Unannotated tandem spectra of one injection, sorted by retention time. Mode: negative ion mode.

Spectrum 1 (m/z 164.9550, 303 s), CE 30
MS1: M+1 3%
Big peaks [> 33 %]:
164.9549
Mid-size peaks [8–33 %]:
98.9633	121.0295
Small peaks [≤ 8 %]:
41.9985	75.0089	78.9591	127.0107	147.0455	149.0097	153.1615

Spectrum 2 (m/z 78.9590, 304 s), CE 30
Big peaks [> 33 %]:
78.9590
Small peaks [≤ 8 %]:
77.9696	78.9187	79.0174	79.0301

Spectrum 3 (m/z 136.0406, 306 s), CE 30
Big peaks [> 33 %]:
109.9420
Mid-size peaks [8–33 %]:
66.0097	94.9806
Small peaks [≤ 8 %]:
78.9590	93.0209	108.0316

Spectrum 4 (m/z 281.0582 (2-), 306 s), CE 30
Big peaks [> 33 %]:
74.0247	113.0356	128.0353	143.0462	180.0778	224.0677
Mid-size peaks [8–33 %]:
153.0669	179.0461	202.0788	272.0887

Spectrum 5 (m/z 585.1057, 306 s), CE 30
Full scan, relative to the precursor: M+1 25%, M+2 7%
Big peaks [> 33 %]:
236.0651	294.0706	326.0427	328.0583
Mid-size peaks [8–33 %]:
202.0788	203.0862	246.0495	276.0608
Small peaks [≤ 8 %]:
250.0808	329.0609

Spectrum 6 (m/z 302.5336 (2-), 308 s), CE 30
Big peaks [> 33 %]:
78.9590	111.0200	158.9254	282.0386
Mid-size peaks [8–33 %]:
96.9696	176.9360	202.0788	272.9571	300.0493	362.0043

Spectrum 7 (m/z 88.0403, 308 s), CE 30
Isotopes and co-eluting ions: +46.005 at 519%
Big peaks [> 33 %]:
43.0189	88.0404
Mid-size peaks [8–33 %]:
41.0033	60.9932
Small peaks [≤ 8 %]:
73.0114

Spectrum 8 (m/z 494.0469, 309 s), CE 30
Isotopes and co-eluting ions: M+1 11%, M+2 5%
Big peaks [> 33 %]:
78.9590	158.9254	272.9570	282.0384	380.0150
Mid-size peaks [8–33 %]:
96.9696	176.9359	202.0788	300.0491	362.0039

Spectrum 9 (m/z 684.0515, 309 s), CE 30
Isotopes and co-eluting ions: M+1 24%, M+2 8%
Big peaks [> 33 %]:
282.0381	382.9943	444.9501
Mid-size peaks [8–33 %]:
78.9589	202.0788	378.0255	445.9526	526.1075
Small peaks [≤ 8 %]:
462.9608	648.0293

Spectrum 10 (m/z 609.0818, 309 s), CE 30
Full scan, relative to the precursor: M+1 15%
Big peaks [> 33 %]:
78.9590	158.9254	272.9571	274.9614	282.0385	284.0431	384.9839	385.9870	386.9883
Mid-size peaks [8–33 %]:
404.9991

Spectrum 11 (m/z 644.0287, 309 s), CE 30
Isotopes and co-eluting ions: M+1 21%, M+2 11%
Big peaks [> 33 %]:
202.0788	300.0483	417.9706	459.9796
Mid-size peaks [8–33 %]:
78.9590	203.0857	282.0378	393.0696	510.9919	601.0244

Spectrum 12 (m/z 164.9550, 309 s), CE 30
Big peaks [> 33 %]:
164.9549
Mid-size peaks [8–33 %]:
62.9910	98.9633	121.0297
Small peaks [≤ 8 %]:
76.9700	78.9592	100.0406	147.0450	149.0101

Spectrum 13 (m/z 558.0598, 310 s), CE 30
Big peaks [> 33 %]:
202.0788	203.0859
Mid-size peaks [8–33 %]:
78.9592	96.9699	346.0551
Small peaks [≤ 8 %]:
158.9254	201.0709	202.1023	272.9617	408.0096

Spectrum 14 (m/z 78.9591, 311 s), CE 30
Big peaks [> 33 %]:
78.9592
Small peaks [≤ 8 %]:
44.2933	61.5367	62.6098	67.2378

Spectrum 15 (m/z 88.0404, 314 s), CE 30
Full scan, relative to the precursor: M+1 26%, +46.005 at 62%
Big peaks [> 33 %]:
60.9931	88.0404
Small peaks [≤ 8 %]:
41.0034	43.0189	59.0136

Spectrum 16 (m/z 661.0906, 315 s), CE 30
Big peaks [> 33 %]:
202.0788	203.0862
Mid-size peaks [8–33 %]:
96.9601	224.0693
Small peaks [≤ 8 %]:
78.9596	117.9124	201.0707	272.0878	304.0613	306.0771

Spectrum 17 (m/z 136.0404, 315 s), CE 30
Big peaks [> 33 %]:
109.9421
Mid-size peaks [8–33 %]:
66.0099	94.9805
Small peaks [≤ 8 %]:
76.9699	78.9590	93.0206	108.0316

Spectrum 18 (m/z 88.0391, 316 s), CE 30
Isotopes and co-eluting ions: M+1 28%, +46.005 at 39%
Big peaks [> 33 %]:
60.9931	88.0403
Small peaks [≤ 8 %]:
41.0033	43.0189	59.0137

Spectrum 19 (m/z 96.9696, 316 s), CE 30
Big peaks [> 33 %]:
78.9589
Mid-size peaks [8–33 %]:
77.9695	78.9665

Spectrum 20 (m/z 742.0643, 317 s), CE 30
Big peaks [> 33 %]:
202.0788	203.0862
Mid-size peaks [8–33 %]:
174.9378
Small peaks [≤ 8 %]:
96.9601	174.9557	201.0715	202.1018	448.9686

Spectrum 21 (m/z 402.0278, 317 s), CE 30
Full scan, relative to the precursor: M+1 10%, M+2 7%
Big peaks [> 33 %]:
96.9602
Mid-size peaks [8–33 %]:
202.0788
Small peaks [≤ 8 %]:
203.0863

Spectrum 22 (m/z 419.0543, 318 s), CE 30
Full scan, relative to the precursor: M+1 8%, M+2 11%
Big peaks [> 33 %]:
96.9601
Mid-size peaks [8–33 %]:
202.0788
Small peaks [≤ 8 %]:
203.0862

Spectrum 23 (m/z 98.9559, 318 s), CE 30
Big peaks [> 33 %]:
98.9561
Mid-size peaks [8–33 %]:
97.9590	98.9644
Small peaks [≤ 8 %]:
98.0249	98.9342

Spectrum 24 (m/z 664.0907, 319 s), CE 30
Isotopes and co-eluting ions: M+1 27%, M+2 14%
Big peaks [> 33 %]:
96.9601
Mid-size peaks [8–33 %]:
272.0887	304.0610	306.0767
Small peaks [≤ 8 %]:
143.0463	202.0788	203.0861	227.0671	254.0782	261.0549

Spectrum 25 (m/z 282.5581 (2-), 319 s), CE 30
Big peaks [> 33 %]:
74.0247	128.0354	143.0462	155.0826	202.0788
Mid-size peaks [8–33 %]:
100.0040	179.0461	183.0777	203.0861	272.0888

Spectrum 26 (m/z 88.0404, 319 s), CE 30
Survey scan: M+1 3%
Big peaks [> 33 %]:
88.0403
Small peaks [≤ 8 %]:
60.9931

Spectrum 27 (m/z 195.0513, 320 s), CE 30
Big peaks [> 33 %]:
96.9600
Mid-size peaks [8–33 %]:
176.8951

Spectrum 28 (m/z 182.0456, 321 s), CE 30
Big peaks [> 33 %]:
112.9611
Small peaks [≤ 8 %]:
59.9068	60.8090	64.9208	67.3207	97.4833	133.4370

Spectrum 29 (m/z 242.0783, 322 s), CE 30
Big peaks [> 33 %]:
202.0788	203.0866
Mid-size peaks [8–33 %]:
78.9592	96.9696
Small peaks [≤ 8 %]:
93.0181	126.0566	141.0671	198.1147	201.0708	225.0257

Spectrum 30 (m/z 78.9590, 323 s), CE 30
Big peaks [> 33 %]:
78.9590
Small peaks [≤ 8 %]:
77.9694	79.0300

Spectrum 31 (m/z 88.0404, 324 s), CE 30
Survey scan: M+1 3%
Big peaks [> 33 %]:
88.0404
Small peaks [≤ 8 %]:
88.0629

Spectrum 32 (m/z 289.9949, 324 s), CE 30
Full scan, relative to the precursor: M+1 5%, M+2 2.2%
Big peaks [> 33 %]:
78.9590	158.9253	202.0788
Mid-size peaks [8–33 %]:
102.9703	176.9359	200.9466	203.0863
Small peaks [≤ 8 %]:
88.0406	192.0181	225.0523

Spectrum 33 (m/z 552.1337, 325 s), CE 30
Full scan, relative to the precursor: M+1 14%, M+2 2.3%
Big peaks [> 33 %]:
78.9590	202.0788	210.0285
Mid-size peaks [8–33 %]:
96.9696	176.9363	192.0181	203.0857
Small peaks [≤ 8 %]:
120.9813	200.9471	289.9953

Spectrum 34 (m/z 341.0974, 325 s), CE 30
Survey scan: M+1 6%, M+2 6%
Big peaks [> 33 %]:
78.9590	202.0788
Mid-size peaks [8–33 %]:
96.9696	203.0865
Small peaks [≤ 8 %]:
79.9574	120.9808	192.0186	201.0709	202.0552	210.0287

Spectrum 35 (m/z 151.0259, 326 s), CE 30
Big peaks [> 33 %]:
41.0146	78.9591	88.0406

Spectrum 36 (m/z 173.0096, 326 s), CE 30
Big peaks [> 33 %]:
154.9472
Small peaks [≤ 8 %]:
78.9591	85.0293	155.9469

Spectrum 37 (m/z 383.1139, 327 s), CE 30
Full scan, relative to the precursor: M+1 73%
Big peaks [> 33 %]:
134.0474	202.0788	203.0856
Mid-size peaks [8–33 %]:
78.9591
Small peaks [≤ 8 %]:
111.0088	201.0709	235.1261	254.3042

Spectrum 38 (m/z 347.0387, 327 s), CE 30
Big peaks [> 33 %]:
202.0788	203.0863
Mid-size peaks [8–33 %]:
78.9590	96.9696
Small peaks [≤ 8 %]:
88.9208	201.0728	294.8911	347.0384

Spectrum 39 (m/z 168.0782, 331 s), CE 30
Big peaks [> 33 %]:
78.9590	96.9696

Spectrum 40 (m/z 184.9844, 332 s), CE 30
Big peaks [> 33 %]:
114.9582
Mid-size peaks [8–33 %]:
78.9590	96.9698
Small peaks [≤ 8 %]:
114.0103	120.9371	137.8429

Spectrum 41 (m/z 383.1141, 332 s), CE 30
Big peaks [> 33 %]:
134.0474	202.0788	203.0863
Mid-size peaks [8–33 %]:
78.9590
Small peaks [≤ 8 %]:
96.9698	124.1354	154.9749	201.0716	272.9584	357.0901

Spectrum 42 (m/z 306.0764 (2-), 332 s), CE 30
Big peaks [> 33 %]:
74.0248	80.9652	128.0355	143.0463	160.0075	165.0671	202.0788	224.0679	225.0516	253.0467

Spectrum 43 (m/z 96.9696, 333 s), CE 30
Big peaks [> 33 %]:
78.9589	96.9694

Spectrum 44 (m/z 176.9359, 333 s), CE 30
Big peaks [> 33 %]:
78.9589
Mid-size peaks [8–33 %]:
158.9276	176.9351
Small peaks [≤ 8 %]:
96.9695	158.9132

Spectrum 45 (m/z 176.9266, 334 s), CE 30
Big peaks [> 33 %]:
78.9591
Mid-size peaks [8–33 %]:
158.9270
Small peaks [≤ 8 %]:
96.9696

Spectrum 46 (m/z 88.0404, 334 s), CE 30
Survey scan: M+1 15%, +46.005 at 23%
Big peaks [> 33 %]:
88.0403
Small peaks [≤ 8 %]:
43.0189	59.0138	60.9931	71.0138

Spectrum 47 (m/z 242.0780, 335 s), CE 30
Big peaks [> 33 %]:
202.0788	203.0861
Mid-size peaks [8–33 %]:
78.9593	93.0177	96.9696	225.0261
Small peaks [≤ 8 %]:
113.0369	198.1130	201.0706	209.1752

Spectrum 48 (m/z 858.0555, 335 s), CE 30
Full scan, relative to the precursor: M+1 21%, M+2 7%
Big peaks [> 33 %]:
540.0528
Mid-size peaks [8–33 %]:
328.0447	541.0555
Small peaks [≤ 8 %]:
202.0788	203.0859	272.9565	346.0547	408.0104	426.0210

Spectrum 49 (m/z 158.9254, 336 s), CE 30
Big peaks [> 33 %]:
78.9590	158.9255
Small peaks [≤ 8 %]:
71.0139	115.0035	132.0316	133.0270

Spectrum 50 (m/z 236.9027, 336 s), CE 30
Big peaks [> 33 %]:
78.9590	236.9027
Mid-size peaks [8–33 %]:
202.0788	218.8920
Small peaks [≤ 8 %]:
138.9806	201.0712	203.0861

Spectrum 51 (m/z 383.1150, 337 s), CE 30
Big peaks [> 33 %]:
202.0788	203.0858
Small peaks [≤ 8 %]:
78.9591	96.9694	134.0471	160.1955	201.0710	202.1024

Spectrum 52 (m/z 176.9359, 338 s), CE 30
Big peaks [> 33 %]:
78.9589
Mid-size peaks [8–33 %]:
158.9260	176.9364
Small peaks [≤ 8 %]:
96.9696

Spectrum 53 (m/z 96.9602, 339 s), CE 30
Big peaks [> 33 %]:
78.9590

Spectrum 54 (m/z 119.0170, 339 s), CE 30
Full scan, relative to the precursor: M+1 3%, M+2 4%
Big peaks [> 33 %]:
41.9985
Mid-size peaks [8–33 %]:
78.9669	93.0207
Small peaks [≤ 8 %]:
41.0145	66.0097	70.0295	76.9698	77.9696	103.0216

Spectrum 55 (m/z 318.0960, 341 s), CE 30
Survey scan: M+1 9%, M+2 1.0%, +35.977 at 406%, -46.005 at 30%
Big peaks [> 33 %]:
171.0065
Mid-size peaks [8–33 %]:
60.9931	78.9591	125.0010	152.9961	182.0588	197.0222	202.0788	203.0865
Small peaks [≤ 8 %]:
241.0719

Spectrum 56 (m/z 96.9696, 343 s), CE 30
Big peaks [> 33 %]:
78.9590	96.9694

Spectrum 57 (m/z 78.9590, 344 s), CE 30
Big peaks [> 33 %]:
78.9591
Small peaks [≤ 8 %]:
77.9695

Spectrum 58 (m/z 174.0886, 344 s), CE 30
Big peaks [> 33 %]:
78.9591
Mid-size peaks [8–33 %]:
131.0827
Small peaks [≤ 8 %]:
155.9472

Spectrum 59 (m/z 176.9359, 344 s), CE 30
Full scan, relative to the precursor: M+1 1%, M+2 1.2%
Big peaks [> 33 %]:
78.9591
Mid-size peaks [8–33 %]:
158.9259	176.9364

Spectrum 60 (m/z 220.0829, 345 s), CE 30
Big peaks [> 33 %]:
202.0788	203.0861
Mid-size peaks [8–33 %]:
78.9591	178.9834
Small peaks [≤ 8 %]:
97.9043	138.9535	191.9544	197.7801	201.0715	202.1022

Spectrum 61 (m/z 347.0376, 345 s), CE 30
Big peaks [> 33 %]:
136.9647	202.0788	203.0857
Small peaks [≤ 8 %]:
78.9591	80.0461	96.9702	201.0717	202.1024	287.7917

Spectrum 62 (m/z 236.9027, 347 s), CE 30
Big peaks [> 33 %]:
78.9590	236.9026
Mid-size peaks [8–33 %]:
116.9286	202.0788	203.0858	218.8918
Small peaks [≤ 8 %]:
138.9802	156.9364	201.0693	202.0553

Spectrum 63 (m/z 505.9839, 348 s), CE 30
Big peaks [> 33 %]:
202.0788	203.0858
Small peaks [≤ 8 %]:
134.0476	158.9257	201.0701	202.9774	328.0491	426.0222	468.9816	469.9867

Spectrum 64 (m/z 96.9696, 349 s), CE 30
Big peaks [> 33 %]:
78.9590	96.9696

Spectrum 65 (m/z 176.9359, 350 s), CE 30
Big peaks [> 33 %]:
78.9589
Mid-size peaks [8–33 %]:
158.9252	176.9356

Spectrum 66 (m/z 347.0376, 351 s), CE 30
Big peaks [> 33 %]:
202.0788	203.0863
Mid-size peaks [8–33 %]:
78.9590	96.9694	136.9650
Small peaks [≤ 8 %]:
56.0303	201.0720	202.0552	202.1022	224.9635

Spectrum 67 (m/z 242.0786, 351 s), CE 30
Big peaks [> 33 %]:
202.0788	203.0864
Mid-size peaks [8–33 %]:
78.9589	96.9696
Small peaks [≤ 8 %]:
93.0178	101.0247	126.0556	198.1144	201.0706	225.0270

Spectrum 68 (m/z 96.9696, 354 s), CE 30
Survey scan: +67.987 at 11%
Big peaks [> 33 %]:
78.9591	96.9697
Small peaks [≤ 8 %]:
77.9696

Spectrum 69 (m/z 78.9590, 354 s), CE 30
Big peaks [> 33 %]:
78.9591
Small peaks [≤ 8 %]:
77.9697	79.0174

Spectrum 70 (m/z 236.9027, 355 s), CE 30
Big peaks [> 33 %]:
78.9591	236.9027
Mid-size peaks [8–33 %]:
116.9286	202.0788	203.0865	218.8922
Small peaks [≤ 8 %]:
138.9800	156.9364	201.0717

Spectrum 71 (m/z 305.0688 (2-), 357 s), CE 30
Big peaks [> 33 %]:
128.0353	143.0462	272.0889
Mid-size peaks [8–33 %]:
74.0247	99.0564	160.0073	179.0462	202.0788	210.0885	254.0784

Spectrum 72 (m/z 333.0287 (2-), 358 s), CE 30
Big peaks [> 33 %]:
128.0353	202.0788	216.9701	232.9537
Mid-size peaks [8–33 %]:
143.0462	175.0184	203.0863	233.9524	234.9489	264.9258

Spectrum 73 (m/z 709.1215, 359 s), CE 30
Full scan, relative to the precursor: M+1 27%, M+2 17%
Big peaks [> 33 %]:
202.0788	203.0861	306.0767
Mid-size peaks [8–33 %]:
143.0468	254.0777	272.0884	304.0613	307.0822
Small peaks [≤ 8 %]:
128.0360	201.0719

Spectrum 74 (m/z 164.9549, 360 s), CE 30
Big peaks [> 33 %]:
164.9549
Mid-size peaks [8–33 %]:
98.9632	121.0295
Small peaks [≤ 8 %]:
74.0392	78.9589	113.0922	147.0459	149.0097

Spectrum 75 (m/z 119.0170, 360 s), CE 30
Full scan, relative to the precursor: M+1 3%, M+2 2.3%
Big peaks [> 33 %]:
41.9985	93.0207
Mid-size peaks [8–33 %]:
41.0146	66.0100	76.9702	77.9697	78.9670	103.0223
Small peaks [≤ 8 %]:
65.0144	88.0399

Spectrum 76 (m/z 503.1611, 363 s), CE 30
Big peaks [> 33 %]:
202.0788	203.0866
Mid-size peaks [8–33 %]:
201.0710	278.8720
Small peaks [≤ 8 %]:
78.9594	89.0247	111.0093	202.1024	260.8626	467.9762

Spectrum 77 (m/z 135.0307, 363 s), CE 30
Big peaks [> 33 %]:
109.9421
Mid-size peaks [8–33 %]:
66.0098	93.0208	108.0317
Small peaks [≤ 8 %]:
65.0147	78.9592	107.0366	135.0305

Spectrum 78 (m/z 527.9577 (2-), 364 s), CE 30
Big peaks [> 33 %]:
509.9473	527.9578
Mid-size peaks [8–33 %]:
202.0788	278.8718	510.9487
Small peaks [≤ 8 %]:
260.8615	296.8828	392.9031	545.9685	709.8597

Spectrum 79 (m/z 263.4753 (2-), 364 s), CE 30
Big peaks [> 33 %]:
134.0472	278.8716
Mid-size peaks [8–33 %]:
78.9590	202.0788	392.9032
Small peaks [≤ 8 %]:
135.0515	203.0859	260.8612	279.8727	280.8702

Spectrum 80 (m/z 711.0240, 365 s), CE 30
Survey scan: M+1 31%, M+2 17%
Big peaks [> 33 %]:
509.9466	527.9573	541.9730	559.9837
Mid-size peaks [8–33 %]:
202.0788	278.8715	523.9622	528.9594	542.9746	545.9678

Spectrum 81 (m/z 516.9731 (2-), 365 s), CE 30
Big peaks [> 33 %]:
134.0472	158.9254	202.0788	328.0449	426.0215	509.9465	527.9576	589.9133
Mid-size peaks [8–33 %]:
278.8719	408.0103

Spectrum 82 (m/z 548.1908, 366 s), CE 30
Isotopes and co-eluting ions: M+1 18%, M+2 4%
Big peaks [> 33 %]:
96.9696	122.9853
Mid-size peaks [8–33 %]:
78.9590	168.0431	202.0788	202.9515	280.0357
Small peaks [≤ 8 %]:
203.0862	262.0244	529.9562

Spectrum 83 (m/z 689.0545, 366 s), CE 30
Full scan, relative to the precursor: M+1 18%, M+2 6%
Big peaks [> 33 %]:
158.9253	408.0109	505.9880
Mid-size peaks [8–33 %]:
176.9359	202.0788	272.9569	426.0213
Small peaks [≤ 8 %]:
203.0860	238.8913	409.0127

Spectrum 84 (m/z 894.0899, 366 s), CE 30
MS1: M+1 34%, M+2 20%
Big peaks [> 33 %]:
527.9586	541.9739	559.9846
Mid-size peaks [8–33 %]:
509.9476	523.9633	542.9755	545.9686	560.9869	621.9406	711.0254

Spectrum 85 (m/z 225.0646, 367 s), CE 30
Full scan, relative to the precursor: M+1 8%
Big peaks [> 33 %]:
78.9589	168.0430	202.0788	203.0864
Mid-size peaks [8–33 %]:
96.9695	122.9856	126.0564
Small peaks [≤ 8 %]:
95.9616	123.9936	201.0712

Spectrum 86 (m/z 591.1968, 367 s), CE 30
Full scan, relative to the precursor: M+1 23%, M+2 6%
Big peaks [> 33 %]:
168.0429	202.0788	203.0859
Mid-size peaks [8–33 %]:
78.9592	122.9854	201.0704	225.0648
Small peaks [≤ 8 %]:
146.8667

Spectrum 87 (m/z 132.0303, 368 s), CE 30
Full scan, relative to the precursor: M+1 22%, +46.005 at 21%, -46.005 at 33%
Big peaks [> 33 %]:
71.0139	115.0038
Mid-size peaks [8–33 %]:
88.0404	132.0307
Small peaks [≤ 8 %]:
43.0190	72.9931	77.0146	87.0089	89.0245	114.0202

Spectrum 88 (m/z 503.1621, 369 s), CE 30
Big peaks [> 33 %]:
202.0788	203.0865
Small peaks [≤ 8 %]:
81.0351	158.9260	201.0717	248.1840	309.3298

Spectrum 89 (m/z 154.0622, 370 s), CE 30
Big peaks [> 33 %]:
78.9591
Mid-size peaks [8–33 %]:
96.9697
Small peaks [≤ 8 %]:
95.9866	111.0095	136.9655	154.0628

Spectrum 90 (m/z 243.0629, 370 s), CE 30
Big peaks [> 33 %]:
60.9931	78.9590	96.9696	123.9932	202.0788
Mid-size peaks [8–33 %]:
95.9619	122.9853	167.0353	203.0865
Small peaks [≤ 8 %]:
152.0116

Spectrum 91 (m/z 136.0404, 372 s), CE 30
Big peaks [> 33 %]:
78.9591	109.9422
Mid-size peaks [8–33 %]:
66.0098	93.0209	94.9806
Small peaks [≤ 8 %]:
41.9984	76.9700	93.0348	108.0314	109.0157

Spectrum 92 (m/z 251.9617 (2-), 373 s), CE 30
Big peaks [> 33 %]:
111.0201	278.8719
Mid-size peaks [8–33 %]:
78.9591	202.0788	260.8611	392.9033
Small peaks [≤ 8 %]:
203.0866	234.9142	279.8725	280.8697

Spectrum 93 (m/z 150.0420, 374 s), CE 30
Big peaks [> 33 %]:
49.2505	49.4728	51.0043	78.9590

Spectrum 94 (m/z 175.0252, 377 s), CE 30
Big peaks [> 33 %]:
78.9590

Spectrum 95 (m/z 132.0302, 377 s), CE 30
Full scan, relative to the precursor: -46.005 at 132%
Big peaks [> 33 %]:
71.0138	115.0037
Small peaks [≤ 8 %]:
43.0189	72.9930	77.0143	87.0087	88.0404	89.0245	132.0305

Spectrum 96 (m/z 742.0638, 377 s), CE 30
Big peaks [> 33 %]:
202.0788	203.0871
Mid-size peaks [8–33 %]:
201.0729
Small peaks [≤ 8 %]:
96.9699	272.9584	380.8179	398.8322

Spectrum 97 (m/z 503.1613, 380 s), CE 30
Big peaks [> 33 %]:
158.9254	202.0788	278.8716
Mid-size peaks [8–33 %]:
176.9359	203.0862	256.9021	260.8609	279.8724	280.8693	296.8824

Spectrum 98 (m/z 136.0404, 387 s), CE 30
Big peaks [> 33 %]:
78.9590	109.9420
Small peaks [≤ 8 %]:
66.0098	93.0207	94.9804

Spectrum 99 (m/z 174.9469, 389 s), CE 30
Big peaks [> 33 %]:
78.9590
Mid-size peaks [8–33 %]:
174.9473
Small peaks [≤ 8 %]:
155.9472

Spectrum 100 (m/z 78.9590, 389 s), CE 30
Big peaks [> 33 %]:
78.9590
Small peaks [≤ 8 %]:
77.9696	78.9187	79.0175	79.0301

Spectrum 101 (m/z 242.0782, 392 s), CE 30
Big peaks [> 33 %]:
202.0788	203.0857
Mid-size peaks [8–33 %]:
78.9589	96.9697	198.1137	201.0700
Small peaks [≤ 8 %]:
93.0178	126.0558	223.9013	225.0262

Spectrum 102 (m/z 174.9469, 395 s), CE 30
Big peaks [> 33 %]:
78.9590
Mid-size peaks [8–33 %]:
174.9472
Small peaks [≤ 8 %]:
155.9471

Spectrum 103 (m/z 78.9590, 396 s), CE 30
Big peaks [> 33 %]:
78.9590
Small peaks [≤ 8 %]:
77.9696	78.9189	79.0177	79.0301

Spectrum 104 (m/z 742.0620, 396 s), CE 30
Big peaks [> 33 %]:
202.0788	203.0858
Mid-size peaks [8–33 %]:
201.0722
Small peaks [≤ 8 %]:
276.1002	408.0111

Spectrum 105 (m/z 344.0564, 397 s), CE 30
Big peaks [> 33 %]:
202.0788	203.0864
Mid-size peaks [8–33 %]:
78.9592	96.9699	201.0715
Small peaks [≤ 8 %]:
289.9147

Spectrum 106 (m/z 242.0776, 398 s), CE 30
Big peaks [> 33 %]:
202.0788	203.0862
Mid-size peaks [8–33 %]:
78.9589	96.9697	201.0714
Small peaks [≤ 8 %]:
93.0181	100.0044	198.1143	223.9016	225.0253

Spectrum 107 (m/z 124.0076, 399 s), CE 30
Big peaks [> 33 %]:
78.9592
Mid-size peaks [8–33 %]:
41.9986	53.8924	124.0071

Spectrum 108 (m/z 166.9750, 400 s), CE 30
Big peaks [> 33 %]:
78.9591	148.9734	166.9768
Mid-size peaks [8–33 %]:
68.9957	94.9807	122.9854
Small peaks [≤ 8 %]:
76.9700	106.9182	139.9379	149.0087

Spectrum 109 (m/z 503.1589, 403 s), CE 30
Big peaks [> 33 %]:
202.0788	203.0862
Mid-size peaks [8–33 %]:
111.0088	158.9258	278.8712
Small peaks [≤ 8 %]:
96.9699	113.0238	201.0735	260.8619	280.8703

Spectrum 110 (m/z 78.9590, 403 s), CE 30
Big peaks [> 33 %]:
78.9589
Small peaks [≤ 8 %]:
77.9695	78.9187	79.0175	79.0300

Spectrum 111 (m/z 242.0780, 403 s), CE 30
Big peaks [> 33 %]:
202.0788	203.0864
Mid-size peaks [8–33 %]:
78.9588	96.9698	198.1138	201.0709
Small peaks [≤ 8 %]:
93.0178	141.0670	223.9024	225.0258

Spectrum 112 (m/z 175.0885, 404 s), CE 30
Big peaks [> 33 %]:
78.9590

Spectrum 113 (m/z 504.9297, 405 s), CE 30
Big peaks [> 33 %]:
158.9253	202.0788
Mid-size peaks [8–33 %]:
78.9590	176.9356	203.0863	234.9133	272.9577	278.8716	408.0115	426.0214

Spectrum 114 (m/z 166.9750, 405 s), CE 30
Big peaks [> 33 %]:
78.9590	148.9733
Mid-size peaks [8–33 %]:
68.9957	94.9808	106.9184	122.9854	149.0091
Small peaks [≤ 8 %]:
76.9699	122.0334	139.9380

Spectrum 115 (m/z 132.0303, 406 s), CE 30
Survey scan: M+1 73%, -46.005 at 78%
Big peaks [> 33 %]:
71.0138	115.0037
Mid-size peaks [8–33 %]:
72.9932	88.0404	132.0303
Small peaks [≤ 8 %]:
43.0189	77.0146	87.0090	89.0245	114.0197

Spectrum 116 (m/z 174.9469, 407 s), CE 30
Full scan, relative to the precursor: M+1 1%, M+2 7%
Big peaks [> 33 %]:
78.9590
Mid-size peaks [8–33 %]:
174.9469
Small peaks [≤ 8 %]:
155.9470	156.9444

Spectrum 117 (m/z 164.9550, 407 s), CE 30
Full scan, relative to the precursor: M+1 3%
Big peaks [> 33 %]:
164.9548
Mid-size peaks [8–33 %]:
98.9632	121.0295
Small peaks [≤ 8 %]:
74.9160	75.0086	78.9589	83.1015	137.9404	147.0450	149.0096

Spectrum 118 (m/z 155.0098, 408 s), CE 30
Big peaks [> 33 %]:
78.9591
Mid-size peaks [8–33 %]:
96.9697

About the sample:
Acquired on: Thermo Orbitrap Exploris 120
Preparation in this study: Cells scraped in cold 80% methanol, sonicated, dried under nitrogen, reconstituted; HILIC (BEH Amide) negative-mode Orbitrap Exploris 120, m/z 70-1050, MS2 HCD; pooled QC injected every 10 runs.
Run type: pooled QC
Sample: material: Tumor cells; chromatography: HILIC; ACQUITY UPLC BEH Amide (150 x 2.1 mm, 1.7 μm)
Project: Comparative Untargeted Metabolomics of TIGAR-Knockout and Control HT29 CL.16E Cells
